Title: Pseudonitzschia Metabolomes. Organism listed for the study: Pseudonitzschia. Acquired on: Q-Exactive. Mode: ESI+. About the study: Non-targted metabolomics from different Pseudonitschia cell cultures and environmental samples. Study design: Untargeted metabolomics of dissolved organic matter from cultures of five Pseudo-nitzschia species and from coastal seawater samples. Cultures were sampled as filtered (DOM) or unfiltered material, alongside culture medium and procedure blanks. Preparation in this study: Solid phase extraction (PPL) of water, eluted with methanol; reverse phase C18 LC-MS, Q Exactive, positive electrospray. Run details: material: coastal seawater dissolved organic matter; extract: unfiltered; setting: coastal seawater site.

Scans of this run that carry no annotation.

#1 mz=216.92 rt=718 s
80.9481 | 100; 90.9768 | 28; 107.9672 | 3

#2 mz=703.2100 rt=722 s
90.9768 | 41; 91.0574 | 4; 114.0563 | 1; 158.9644 | 50; 167.0553 | 2; 223.0650 | 2; 225.0433 | 1; 226.9519 | 100; 285.0098 | 2; 294.9393 | 4; 299.0609 | 3; 300.0619 | 2; 302.7034 | 1; 354.6641 | 1; 355.0713 | 2; 356.0722 | 2; 359.0282 | 2; 360.0300 | 2; 362.9272 | 17; 421.1653 | 1; 430.0875 | 2; 430.9152 | 4; 635.3972 | 2; 673.2936 | 1

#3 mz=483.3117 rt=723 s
109.0262 | 3; 159.0089 | 100; 347.2929 | 9; 397.2753 | 62; 483.3112 | 73

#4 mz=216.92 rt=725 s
80.9481 | 100; 90.9768 | 29; 107.9667 | 3

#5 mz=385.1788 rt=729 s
146.1944 | 2; 294.1755 | 2; 296.2365 | 3; 343.8034 | 2; 349.2159 | 3; 364.4489 | 2; 385.1786 | 100

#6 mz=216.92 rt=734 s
80.9481 | 100; 87.9771 | 1; 90.9768 | 25; 107.9669 | 3

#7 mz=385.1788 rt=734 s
168.2145 | 3; 249.2570 | 3; 264.8598 | 3; 385.1785 | 100

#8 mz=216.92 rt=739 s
80.9481 | 100; 90.9767 | 29; 107.9669 | 3

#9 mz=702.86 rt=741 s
90.9767 | 37; 158.9643 | 53; 226.9519 | 100; 294.9381 | 5; 362.9268 | 19; 430.9139 | 3

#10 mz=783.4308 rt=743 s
125.8675 | 1; 165.1671 | 1; 231.1799 | 1; 235.0252 | 2; 270.9865 | 12; 273.1801 | 7; 329.0275 | 13; 389.1603 | 2; 555.2220 | 48; 724.4959 | 2; 783.4304 | 100

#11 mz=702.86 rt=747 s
90.9767 | 39; 158.9643 | 51; 226.9518 | 100; 294.9399 | 6; 362.9269 | 20; 430.9146 | 4; 673.2906 | 2

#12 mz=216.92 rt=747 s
80.9481 | 100; 90.9768 | 27; 107.9671 | 2

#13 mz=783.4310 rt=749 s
115.0264 | 1; 120.9338 | 1; 168.9545 | 1; 270.9855 | 11; 273.1810 | 6; 288.9973 | 2; 329.0260 | 13; 410.8824 | 1; 443.3090 | 1; 497.0759 | 1; 555.2214 | 49; 783.4311 | 100

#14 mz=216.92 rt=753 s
80.9481 | 100; 90.9768 | 29; 107.9669 | 2

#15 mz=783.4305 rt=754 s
101.9835 | 1; 113.0132 | 1; 115.9747 | 1; 138.8368 | 1; 183.1907 | 1; 198.9645 | 1; 270.9862 | 10; 273.1804 | 7; 286.9802 | 1; 288.9971 | 2; 329.0276 | 19; 345.0222 | 1; 453.2862 | 1; 453.8338 | 1; 477.0481 | 1; 555.2213 | 60; 631.5413 | 1; 783.4310 | 100

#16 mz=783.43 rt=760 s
75.0327 | 1; 77.8913 | 1; 108.9787 | 1; 150.1498 | 1; 174.9377 | 1; 198.9655 | 1; 270.9859 | 10; 273.1806 | 7; 286.9803 | 1; 288.9973 | 3; 329.0276 | 16; 343.0706 | 1; 504.9287 | 1; 518.8870 | 1; 555.2216 | 54; 555.3067 | 2; 665.2809 | 1; 736.9617 | 1; 783.4272 | 100

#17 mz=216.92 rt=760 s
80.9481 | 100; 87.9772 | 1; 90.9767 | 27; 107.9668 | 2

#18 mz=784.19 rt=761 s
270.9868 | 18; 282.9949 | 3; 329.0289 | 20; 330.0308 | 5; 454.8816 | 4; 555.2220 | 34; 556.2253 | 57; 745.3212 | 4; 784.1929 | 100

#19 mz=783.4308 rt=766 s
90.9763 | 1; 198.9656 | 4; 228.9763 | 1; 266.0858 | 1; 270.9859 | 12; 273.1797 | 7; 286.9822 | 1; 288.9972 | 2; 329.0278 | 17; 352.0637 | 1; 414.9808 | 1; 453.2859 | 1; 555.2220 | 61; 579.3664 | 1; 615.3565 | 1; 783.4313 | 100

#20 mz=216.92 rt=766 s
80.9481 | 100; 90.9767 | 27; 107.9670 | 2

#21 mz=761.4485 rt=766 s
78.0166 | 1; 80.9485 | 2; 91.0570 | 1; 109.1337 | 2; 195.1007 | 1; 223.1380 | 1; 226.9510 | 3; 285.2409 | 3; 307.2246 | 2; 325.2345 | 18; 383.6528 | 1; 490.9010 | 2; 535.4341 | 100; 551.2471 | 10; 639.8762 | 2; 730.7474 | 2

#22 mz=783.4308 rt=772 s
83.0061 | 1; 182.9693 | 1; 198.9649 | 1; 203.1438 | 1; 204.0376 | 1; 270.9862 | 10; 273.1805 | 5; 288.9978 | 3; 306.2080 | 1; 329.0274 | 12; 453.2835 | 1; 555.2224 | 48; 750.2842 | 1; 783.4317 | 100

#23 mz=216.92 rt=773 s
80.9481 | 100; 90.9768 | 29; 107.9670 | 1

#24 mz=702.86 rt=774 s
90.9768 | 39; 158.9644 | 55; 226.9520 | 100; 294.9387 | 5; 362.9270 | 22; 430.9174 | 5

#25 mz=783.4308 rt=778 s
90.0892 | 1; 182.9696 | 1; 198.9648 | 3; 261.8483 | 1; 270.9863 | 11; 273.1810 | 7; 286.9817 | 1; 288.9989 | 1; 329.0277 | 18; 345.0229 | 1; 453.2831 | 1; 546.7928 | 1; 555.2224 | 60; 557.4182 | 1; 558.8372 | 1; 579.3753 | 1; 783.4314 | 100

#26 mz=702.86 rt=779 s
90.9768 | 39; 158.9644 | 50; 226.9521 | 100; 294.9392 | 6; 362.9271 | 21; 430.9147 | 4

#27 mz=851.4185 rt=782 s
136.9574 | 1; 238.7836 | 1; 270.9866 | 6; 273.1810 | 5; 288.9968 | 2; 329.0291 | 11; 345.0236 | 1; 555.1376 | 1; 555.2211 | 37; 579.3698 | 2; 631.4161 | 1; 783.4323 | 100; 802.2484 | 1

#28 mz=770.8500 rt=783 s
90.9769 | 35; 158.9645 | 41; 226.9521 | 100; 294.9389 | 2; 362.9272 | 22; 417.0475 | 1; 430.9138 | 11; 431.6835 | 1; 539.3921 | 1

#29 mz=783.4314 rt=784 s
168.9539 | 1; 198.9622 | 2; 210.9654 | 1; 228.9764 | 1; 270.9860 | 10; 273.1802 | 6; 286.9799 | 1; 288.9966 | 2; 329.0282 | 14; 453.2835 | 2; 555.2222 | 52; 783.4319 | 100

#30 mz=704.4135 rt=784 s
89.0602 | 2; 90.9767 | 24; 124.9380 | 2; 158.9642 | 22; 159.9680 | 3; 167.9796 | 3; 184.0738 | 15; 226.9520 | 45; 227.9549 | 12; 228.9564 | 7; 285.1817 | 2; 286.1503 | 2; 362.9280 | 4; 363.9307 | 3; 386.8764 | 4; 396.2180 | 4; 438.2307 | 8; 478.2234 | 2; 500.8438 | 2; 636.4263 | 100; 659.3660 | 3; 661.8630 | 3; 670.3729 | 10; 681.8798 | 3; 682.0447 | 4; 684.2955 | 2; 687.6270 | 3; 698.8093 | 4

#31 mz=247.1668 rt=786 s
83.0607 | 1; 84.9599 | 3; 107.0605 | 1; 122.0194 | 1; 124.0872 | 100; 148.0870 | 3; 165.1136 | 2; 169.9455 | 4; 179.9297 | 2; 182.9560 | 16; 183.9249 | 13; 185.9402 | 5; 189.1144 | 2; 197.9405 | 3; 200.9665 | 12; 205.9728 | 1; 206.1403 | 1; 207.9699 | 2; 211.9199 | 4; 211.9641 | 1; 223.9205 | 27; 223.9628 | 3; 224.0069 | 1; 229.9305 | 1; 241.9296 | 3; 247.1668 | 3

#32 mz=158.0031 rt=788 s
78.9972 | 15; 97.0077 | 45; 106.9920 | 58; 120.0237 | 1; 125.0025 | 100; 130.0078 | 2; 148.0185 | 3; 158.0030 | 2

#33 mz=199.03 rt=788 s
78.9972 | 6; 97.0076 | 20; 106.9919 | 53; 125.0024 | 100; 130.0078 | 3; 148.0184 | 4; 158.0029 | 49; 176.0134 | 22; 188.9730 | 4; 196.9616 | 1

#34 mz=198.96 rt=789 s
78.9972 | 5; 97.0076 | 21; 106.9919 | 48; 125.0025 | 100; 130.0078 | 3; 148.0185 | 4; 158.0029 | 46; 176.0134 | 21; 188.9730 | 5; 196.9615 | 2

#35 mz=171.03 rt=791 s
78.9973 | 12; 88.9527 | 2; 97.0077 | 79; 102.0130 | 4; 120.0237 | 49; 130.0080 | 59; 143.0397 | 2; 147.9454 | 1; 148.0186 | 100; 166.0291 | 1

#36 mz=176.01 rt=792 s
78.9973 | 5; 97.0077 | 27; 106.9921 | 40; 120.0237 | 2; 125.0026 | 100; 130.0080 | 4; 138.0342 | 3; 148.0187 | 11; 158.0031 | 23; 166.0293 | 10; 176.0136 | 16

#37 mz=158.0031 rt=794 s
78.9973 | 15; 97.0077 | 44; 106.9920 | 57; 125.0025 | 100; 130.0079 | 2; 148.0186 | 2; 158.0030 | 2

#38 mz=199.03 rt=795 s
78.9972 | 5; 97.0076 | 20; 106.9919 | 48; 125.0025 | 100; 130.0078 | 2; 148.0185 | 3; 158.0029 | 46; 176.0134 | 23; 188.9730 | 5; 196.9616 | 1

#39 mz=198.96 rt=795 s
78.9972 | 5; 97.0076 | 21; 106.9919 | 47; 125.0025 | 100; 130.0078 | 3; 148.0185 | 4; 158.0029 | 45; 176.0134 | 23; 188.9730 | 5; 196.9616 | 2

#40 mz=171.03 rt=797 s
78.9973 | 12; 88.9527 | 1; 97.0077 | 80; 102.0131 | 4; 120.0237 | 48; 130.0081 | 59; 143.0397 | 1; 148.0186 | 100

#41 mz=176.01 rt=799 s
78.9972 | 5; 97.0077 | 26; 106.9920 | 39; 120.0236 | 2; 125.0026 | 100; 130.0079 | 3; 138.0341 | 2; 148.0186 | 8; 158.0030 | 23; 166.0292 | 6; 176.0135 | 15

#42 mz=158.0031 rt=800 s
78.9972 | 15; 97.0076 | 45; 106.9919 | 58; 125.0025 | 100; 130.0078 | 1; 148.0185 | 2; 158.0030 | 2

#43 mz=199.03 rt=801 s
78.9972 | 4; 97.0077 | 20; 106.9920 | 45; 125.0026 | 100; 130.0078 | 2; 148.0186 | 3; 158.0030 | 45; 176.0135 | 26; 186.9777 | 1; 188.9731 | 6; 196.9617 | 2

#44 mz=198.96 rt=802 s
78.9972 | 4; 97.0077 | 20; 106.9920 | 43; 125.0025 | 100; 130.0078 | 2; 148.0186 | 3; 158.0030 | 42; 176.0135 | 25; 186.9775 | 1; 188.9731 | 7; 196.9617 | 2

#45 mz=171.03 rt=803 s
78.9973 | 10; 88.9527 | 1; 97.0077 | 77; 102.0131 | 3; 120.0237 | 47; 130.0080 | 59; 143.0396 | 1; 148.0186 | 100

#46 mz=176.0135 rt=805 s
78.9972 | 5; 97.0077 | 26; 106.9920 | 40; 120.0236 | 1; 125.0025 | 100; 130.0079 | 2; 138.0341 | 1; 148.0185 | 7; 158.0030 | 23; 166.0292 | 4; 176.0135 | 15

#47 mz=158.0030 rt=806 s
78.9972 | 11; 97.0076 | 42; 106.9919 | 52; 125.0024 | 100; 130.0078 | 1; 148.0185 | 2; 158.0029 | 2

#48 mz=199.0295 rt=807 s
78.9972 | 4; 97.0077 | 19; 106.9920 | 42; 125.0026 | 100; 130.0079 | 2; 148.0186 | 2; 158.0030 | 46; 176.0135 | 28; 186.9776 | 2; 188.9732 | 9; 196.9618 | 3

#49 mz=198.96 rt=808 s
78.9972 | 4; 97.0077 | 19; 106.9920 | 40; 125.0026 | 100; 130.0079 | 2; 148.0186 | 3; 158.0031 | 43; 176.0135 | 28; 186.9776 | 2; 188.9731 | 11; 196.9618 | 3

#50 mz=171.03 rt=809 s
78.9973 | 9; 88.9528 | 1; 89.0710 | 1; 97.0077 | 72; 102.0131 | 3; 120.0237 | 43; 130.0081 | 55; 148.0186 | 100

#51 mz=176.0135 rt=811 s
78.9972 | 5; 97.0077 | 26; 106.9920 | 40; 120.0236 | 1; 125.0025 | 100; 130.0079 | 2; 148.0185 | 5; 158.0030 | 23; 166.0291 | 3; 176.0135 | 15
